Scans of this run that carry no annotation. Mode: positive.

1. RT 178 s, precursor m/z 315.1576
{"mass": [315.1570, 293.1417, 251.0827, 181.0381, 207.0553, 89.0599, 277.0939, 189.0430, 218.0974, 233.0722, 163.0297, 139.0537, 161.0661, 205.0892, 252.0835, 240.1154, 126.0434, 145.0171, 183.0784, 166.0887, 196.0869, 188.1013, 210.1167, 225.0669, 307.1328, 249.1181, 271.1267, 262.1328],
 "h": [100, 11, 5, 4, 4, 4, 4, 3, 3, 3, 2, 2, 2, 2, 2, 1, 1, 1, 1, 1, 1, 1, 1, 1, 1, 1, 1, 1]}

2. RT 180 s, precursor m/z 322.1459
{"mass": [322.1445, 174.0726, 164.0699, 313.1416, 227.1061, 292.1203, 207.0570, 243.1204, 145.0201, 136.0754, 203.0773, 176.9885, 235.0898, 155.0461, 168.0589, 182.0656, 157.0835, 221.0703, 181.0647, 171.0629, 139.0529, 156.0843, 85.0686, 103.0192, 173.0791, 213.0774, 271.1248, 290.1062],
 "h": [100, 24, 22, 16, 12, 10, 10, 9, 9, 9, 8, 7, 7, 7, 7, 7, 7, 7, 7, 6, 6, 6, 6, 6, 6, 6, 6, 6]}

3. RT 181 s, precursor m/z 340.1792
{"mass": [340.1794, 338.1726, 89.0586, 337.6686, 329.6859, 155.0664, 90.0645, 133.0841, 166.0933, 193.0660, 221.1430, 250.7496, 329.2018],
 "h": [100, 6, 3, 2, 1, 1, 1, 1, 1, 1, 1, 1, 1]}

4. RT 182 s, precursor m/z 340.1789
{"mass": [340.1798, 338.1732, 133.0878, 89.0619, 338.6681, 337.6734, 144.0797, 166.0899, 177.1146, 296.1806, 142.0347, 188.0721, 224.1451, 329.1849, 329.6871],
 "h": [100, 5, 2, 2, 1, 1, 1, 1, 1, 1, 1, 1, 1, 1, 1]}

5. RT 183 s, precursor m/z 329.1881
{"mass": [89.0604, 144.0760, 166.0912, 133.0864, 188.1044, 177.1127, 232.1330, 221.1392, 107.0694, 210.1120, 90.0646, 295.1231, 295.0701, 169.0635, 175.0878, 261.1227, 283.1948, 205.0589, 211.1168, 235.0779, 224.0833, 280.0843, 313.1628, 318.6950, 320.0681, 327.1960, 185.1145, 304.0962],
 "h": [100, 40, 36, 32, 17, 15, 11, 10, 9, 7, 6, 6, 5, 5, 5, 4, 4, 4, 4, 4, 4, 4, 4, 4, 4, 4, 3, 3]}

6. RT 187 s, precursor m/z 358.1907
{"mass": [89.0604, 133.0880, 177.1131, 166.0912, 210.1154, 144.0789, 351.2009, 147.0645, 103.0405, 189.0466, 173.0796, 283.1500, 284.1635, 217.1087, 188.1046, 87.0442, 265.1616, 195.0944, 90.0661, 175.1036, 277.1044, 131.0724, 251.0757, 155.0672, 155.0994, 245.0509, 327.1433, 337.6679],
 "h": [100, 62, 39, 35, 35, 33, 30, 28, 22, 22, 21, 19, 18, 17, 17, 16, 15, 14, 13, 13, 12, 11, 11, 10, 10, 10, 10, 10]}

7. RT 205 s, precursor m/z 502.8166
{"mass": [89.0590, 133.0860, 501.2614, 177.1131, 221.1398, 188.1049, 166.0914, 199.1266, 243.1520, 210.1166, 144.0760, 265.1640, 131.0690, 134.0895, 494.3017, 232.1291, 102.0681, 155.0985, 87.0447, 117.0889, 175.0974, 80.0553, 124.0812, 435.2197, 146.0955, 502.8184, 164.1046, 178.1151],
 "h": [100, 84, 76, 41, 27, 23, 21, 21, 19, 17, 16, 13, 12, 12, 11, 9, 9, 8, 8, 6, 6, 5, 5, 5, 4, 4, 4, 4]}

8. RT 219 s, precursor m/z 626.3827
{"mass": [623.0312, 133.0867, 89.0599, 177.1132, 221.1401, 624.0335, 199.1267, 243.1526, 265.1667, 155.0976, 124.0813, 87.0434, 134.0892, 622.0228, 175.0970, 178.1175, 102.0678, 80.0547, 623.8727, 287.1789, 90.0640, 371.2286, 117.0898, 113.0578, 624.3750, 208.1328, 131.0705, 529.3279],
 "h": [100, 81, 60, 49, 42, 30, 25, 15, 15, 13, 12, 10, 10, 9, 7, 7, 7, 5, 5, 5, 5, 4, 4, 4, 4, 4, 4, 4]}

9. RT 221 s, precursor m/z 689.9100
{"mass": [689.9119, 133.0873, 89.0594, 687.4320, 681.3973, 177.1138, 687.9359, 678.9203, 681.8988, 144.0775, 87.0430, 679.4206, 265.1634, 124.0814, 309.1961, 166.0916, 188.1032, 178.1148, 254.1448, 595.3292, 210.1168, 155.0988, 131.0693, 131.0870, 682.3962, 670.4163, 200.0959, 90.0637],
 "h": [100, 49, 40, 37, 33, 30, 26, 16, 15, 12, 11, 8, 7, 7, 6, 6, 6, 6, 6, 5, 5, 5, 5, 5, 5, 5, 4, 4]}

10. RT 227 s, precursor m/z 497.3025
{"mass": [215.1273, 133.0843, 89.0595, 177.1126, 479.2851, 199.1266, 80.0544, 144.0761, 124.0804, 146.0944, 102.0689, 221.1397, 166.0921, 87.0448, 259.1538, 243.1533, 155.0993, 216.1329, 283.1743, 261.1342, 107.0689, 168.1093, 188.1019, 134.0898, 189.1118, 309.1901, 416.3571, 232.1297],
 "h": [100, 87, 80, 54, 29, 25, 22, 20, 17, 17, 15, 15, 12, 11, 11, 10, 10, 10, 9, 9, 9, 9, 9, 8, 8, 8, 7, 7]}

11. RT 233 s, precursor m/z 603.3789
{"mass": [215.1279, 603.3770, 585.3480, 567.3371, 216.1311, 303.1786, 259.1539, 133.0852, 89.0606, 568.3376, 177.1126, 197.1181, 217.1338, 586.3540, 347.2034, 601.6745, 241.1465],
 "h": [100, 22, 21, 19, 13, 13, 13, 11, 9, 8, 7, 5, 4, 4, 3, 3, 3]}

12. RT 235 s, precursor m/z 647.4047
{"mass": [215.1281, 647.4039, 303.1795, 629.3738, 259.1549, 89.0592, 216.1319, 133.0859, 611.3650, 347.2059, 630.3826, 177.1126, 197.1183, 241.1432, 391.2297, 115.0763, 131.0711, 260.1572, 479.2868],
 "h": [100, 32, 22, 21, 20, 18, 14, 13, 13, 8, 8, 7, 6, 5, 5, 4, 4, 4, 3]}

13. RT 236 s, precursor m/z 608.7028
{"mass": [133.0865, 177.1118, 89.0601, 221.1391, 124.0806, 102.0677, 199.1258, 155.1007, 80.0539, 87.0433, 180.1034, 243.1525, 188.1022, 146.0934, 232.1340, 117.0918, 168.1062, 210.1160, 265.1643, 178.1152, 166.0905, 212.1355, 144.0730, 103.0368, 222.1424, 159.1042, 134.0866, 309.1944],
 "h": [100, 65, 62, 36, 30, 20, 19, 17, 17, 17, 16, 14, 11, 8, 8, 8, 7, 7, 6, 6, 5, 5, 5, 5, 5, 5, 5, 4]}

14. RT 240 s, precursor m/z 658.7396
{"mass": [133.0867, 177.1119, 243.1513, 265.1663, 221.1382, 89.0581, 199.1268, 168.1070, 144.0817, 276.1559, 166.0892, 219.1615, 210.1180, 134.0923, 232.1335, 222.7984, 371.2332, 212.1383, 124.0803, 372.1717, 656.7463, 87.0438, 103.0416, 611.3454, 221.0824, 167.0909, 339.3160, 449.2233],
 "h": [100, 57, 35, 33, 32, 30, 28, 19, 15, 14, 14, 14, 13, 13, 13, 12, 12, 11, 11, 11, 10, 10, 10, 10, 9, 9, 9, 9]}

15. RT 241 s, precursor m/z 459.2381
{"mass": [459.2433, 399.2149, 381.2058, 89.0596, 199.1312, 442.2375, 321.1902, 457.3014, 355.1899, 95.0498, 189.0644, 353.2131, 271.1809, 259.1668, 363.1890, 229.1019, 400.2269, 177.1090, 221.0982, 393.2172, 132.1078, 297.1116, 240.1520, 275.1812, 227.1128, 456.0858, 251.1430, 253.1641],
 "h": [100, 56, 27, 21, 20, 17, 14, 14, 13, 11, 11, 11, 11, 10, 10, 9, 9, 9, 9, 9, 9, 8, 8, 8, 8, 8, 8, 8]}

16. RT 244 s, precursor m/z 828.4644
{"mass": [828.4647, 824.5234, 825.5149, 825.3917, 729.3002, 166.0932, 825.4639, 142.9394, 87.0446, 413.0268, 119.0926, 651.1896, 534.2989, 287.1526, 495.1042, 680.9738, 735.4081, 747.4946, 789.5146, 155.0700, 183.1206, 536.6241, 175.0981, 339.1514, 540.2813, 600.1589, 605.2216, 699.3828],
 "h": [100, 8, 8, 6, 6, 6, 6, 5, 5, 4, 4, 4, 4, 4, 4, 4, 4, 4, 4, 3, 3, 3, 3, 3, 3, 3, 3, 3]}

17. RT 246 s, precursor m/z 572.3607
{"mass": [133.0854, 177.1137, 89.0594, 221.1394, 572.3611, 229.1431, 87.0435, 155.0979, 146.0976, 166.0926, 124.0815, 210.1157, 199.1284, 190.1217, 188.1004, 265.1670, 569.3066, 555.3508, 317.1959, 254.1415, 371.2314, 102.0680, 493.3087, 134.0885, 230.1461, 219.1232, 570.2811, 570.8235],
 "h": [100, 100, 65, 46, 29, 28, 26, 26, 25, 25, 22, 17, 15, 14, 12, 12, 12, 11, 11, 11, 11, 11, 10, 10, 10, 9, 9, 9]}

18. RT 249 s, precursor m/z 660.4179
{"mass": [229.1433, 660.4214, 89.0604, 273.1670, 230.1460, 133.0828, 625.3589, 643.3871, 177.1124, 221.1381, 87.0471, 317.1997, 644.3882, 361.2186, 211.1368, 139.1112, 222.1379, 650.7833, 274.1687, 640.1557, 214.1661, 166.0856, 526.9297, 204.0914, 146.0917, 265.1597, 195.1017, 141.0851],
 "h": [100, 51, 21, 16, 13, 13, 12, 12, 12, 11, 10, 10, 10, 9, 8, 7, 7, 6, 6, 6, 6, 5, 5, 5, 5, 5, 5, 5]}

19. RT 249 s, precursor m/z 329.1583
{"mass": [329.1578, 211.1349, 283.1571, 81.0721, 195.1393, 225.1048, 199.0464, 327.1357, 184.1448, 151.1161, 232.1144, 281.1838, 172.0759, 305.1664, 79.0531, 113.0944, 259.1303, 248.9016, 309.1461, 171.0127, 183.0112, 309.0248, 327.1811, 135.1231, 181.0845, 267.1250, 298.1764, 130.1239],
 "h": [100, 10, 9, 9, 7, 6, 6, 5, 5, 5, 5, 5, 4, 4, 4, 4, 4, 4, 4, 3, 3, 3, 3, 3, 3, 3, 3, 3]}

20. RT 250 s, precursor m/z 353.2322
{"mass": [353.2299, 155.1002, 131.0885, 197.1295, 175.1151, 95.0832, 311.1706, 134.1027, 208.1191, 294.2432, 139.0372, 288.1285, 143.1164, 312.8737, 333.2120, 87.0469, 241.0590, 151.1026, 250.1344, 166.0863, 193.1253, 219.1385, 259.0890, 148.1141, 173.9971, 89.0618, 338.8235, 185.0329],
 "h": [100, 18, 14, 14, 14, 13, 9, 9, 9, 9, 8, 8, 8, 8, 8, 8, 7, 7, 7, 7, 7, 7, 7, 7, 7, 6, 6, 6]}

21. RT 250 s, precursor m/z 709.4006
{"mass": [709.4014, 229.1449, 706.4463, 706.2872, 301.1583, 188.1105, 300.1893, 463.2641, 265.1765, 615.6944, 148.0827, 155.0973, 251.0875, 166.0825, 280.1766, 482.0334, 227.1324, 242.9144, 509.2222, 590.1432, 701.3960, 365.0546, 705.7607, 113.0552, 157.0835, 200.1531, 232.1299, 274.1689],
 "h": [100, 5, 5, 3, 3, 3, 3, 3, 3, 3, 2, 2, 2, 2, 2, 2, 2, 2, 2, 2, 2, 2, 2, 2, 2, 2, 2, 2]}

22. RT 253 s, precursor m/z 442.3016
{"mass": [143.1061, 425.2756, 442.3002, 440.1903, 200.2477, 99.0823, 144.1085, 133.0892, 177.1127, 89.0632, 205.1482, 440.3475, 114.0747, 354.2687],
 "h": [100, 25, 16, 9, 9, 8, 7, 6, 5, 4, 3, 3, 3, 3]}

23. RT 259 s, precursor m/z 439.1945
{"mass": [439.1953, 379.1721, 437.1691, 380.1690, 145.1006, 131.0831, 199.1309, 175.0766, 317.1185, 133.1042, 289.1316, 237.1443, 397.1286, 273.0635, 157.1255, 278.9184, 121.1051, 238.1743, 358.1944, 128.0848, 143.0843, 284.1751, 303.2428, 227.1752, 319.1163, 107.0879, 177.1152, 183.0994],
 "h": [100, 25, 8, 7, 6, 5, 5, 4, 4, 4, 4, 4, 4, 4, 3, 3, 3, 3, 3, 3, 3, 3, 3, 3, 3, 3, 3, 3]}

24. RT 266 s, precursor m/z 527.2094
{"mass": [527.2129, 166.0865, 524.2196, 525.3079, 168.1082, 467.1866, 133.0835, 525.1952, 89.0590, 423.0663, 524.2966, 119.0815, 229.0788, 375.2086, 475.2702, 177.1134, 205.1237, 313.7037, 331.0667, 441.2721, 468.1924, 497.7385, 446.0126, 106.0747, 259.1826, 260.1432, 281.0119, 427.2470],
 "h": [100, 19, 18, 18, 17, 15, 12, 12, 11, 11, 9, 9, 9, 9, 9, 8, 8, 8, 8, 8, 8, 8, 8, 7, 7, 7, 7, 7]}

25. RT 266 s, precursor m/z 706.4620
{"mass": [706.4567, 143.1069, 133.0872, 703.2280, 144.1079, 704.4078, 89.0587, 689.4144, 690.4335, 703.3707, 131.0712, 703.2765, 177.1152, 188.1030, 703.8755, 704.9077, 221.1380, 493.2468, 704.8756, 551.2593, 627.3444, 323.2123, 385.6993, 613.3041, 140.1197, 576.0526, 588.3428, 598.3781],
 "h": [100, 62, 20, 15, 13, 12, 12, 11, 11, 10, 10, 8, 8, 7, 7, 7, 6, 6, 5, 5, 5, 5, 5, 5, 5, 4, 4, 4]}

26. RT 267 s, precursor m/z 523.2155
{"mass": [523.2104, 187.1506, 201.1315, 199.1497, 403.1732, 520.3125, 124.0808, 521.3900, 205.1221, 520.2789, 464.2059, 145.1002, 325.1628, 189.1642, 247.1715, 385.1966, 450.7759, 137.1019, 206.1116, 347.1508, 186.1346, 366.1772, 521.2884, 97.0668, 117.0708, 521.3257, 437.2374, 345.1458],
 "h": [100, 29, 24, 23, 22, 22, 19, 19, 18, 18, 17, 17, 16, 15, 15, 14, 14, 14, 14, 13, 13, 13, 13, 12, 12, 12, 12, 11]}

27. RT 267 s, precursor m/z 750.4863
{"mass": [143.1075, 750.4801, 747.2526, 89.0586, 748.4427, 133.0851, 748.8707, 733.4452, 252.1646, 748.9416, 155.1017, 549.2883, 333.0915, 399.1984, 139.0766, 411.2266, 225.1866, 323.9305, 189.0416, 189.1563, 237.1576, 433.1899, 367.2388, 525.2428, 569.2176, 567.2881, 701.9030, 746.4678],
 "h": [100, 59, 12, 11, 11, 11, 9, 8, 7, 7, 6, 5, 5, 5, 5, 5, 5, 5, 4, 4, 4, 4, 4, 4, 4, 4, 4, 4]}

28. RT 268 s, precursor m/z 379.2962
{"mass": [379.3004, 361.2869, 362.2878, 147.0817, 145.1038, 344.2466, 341.1939, 153.0803, 213.1702, 265.0988, 339.1052, 344.2747, 228.2072, 109.0876, 175.0770, 194.1870, 203.1056, 139.0737, 163.0795, 273.0092, 315.1872, 251.1722, 327.1036, 187.1488, 316.2667, 98.0620, 133.1020, 273.1537],
 "h": [100, 50, 17, 13, 12, 11, 10, 10, 9, 9, 9, 9, 8, 8, 8, 8, 8, 8, 8, 8, 8, 7, 7, 7, 7, 7, 7, 7]}

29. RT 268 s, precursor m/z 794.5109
{"mass": [794.5101, 143.1087, 133.0837, 792.4388, 89.0619, 791.9524, 792.3365, 791.4071, 790.4307, 429.1114, 791.2928, 415.1868, 112.0947, 164.1111, 770.2004, 791.3298, 275.1874, 295.6971, 131.0707, 565.3572, 731.9285, 337.2932, 379.2241, 461.7242, 773.9073, 777.5237, 685.3316, 792.9826],
 "h": [100, 84, 25, 22, 21, 20, 19, 18, 18, 17, 17, 16, 15, 15, 15, 15, 14, 14, 14, 14, 14, 14, 14, 14, 14, 14, 13, 13]}

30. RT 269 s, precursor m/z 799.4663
{"mass": [799.4655, 699.3212, 133.0942, 796.5270, 177.1135, 413.2208, 397.1857, 89.0598, 720.4049, 796.4402, 385.0955, 797.4127, 176.0640, 558.3860, 612.9147, 447.1180, 677.3816, 107.0853, 795.5129, 309.1883, 775.4000, 435.1870, 139.0695, 143.1042, 430.1203, 797.2225, 169.1021, 431.1258],
 "h": [100, 19, 17, 15, 13, 13, 12, 12, 12, 10, 10, 10, 9, 9, 9, 9, 9, 9, 9, 9, 9, 8, 8, 8, 8, 8, 8, 8]}

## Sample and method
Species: Homo sapiens
Mass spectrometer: maXis impact HD
Study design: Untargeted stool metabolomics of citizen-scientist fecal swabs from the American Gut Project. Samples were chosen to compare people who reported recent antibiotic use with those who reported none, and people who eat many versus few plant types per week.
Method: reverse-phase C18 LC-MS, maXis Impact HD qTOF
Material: stool (fecal swab)
Extract: 90% ethanol-water
Dataset: American Gut Phase 1 - Metabolomics
Tags: human, stool, fecal, metabolome
Repository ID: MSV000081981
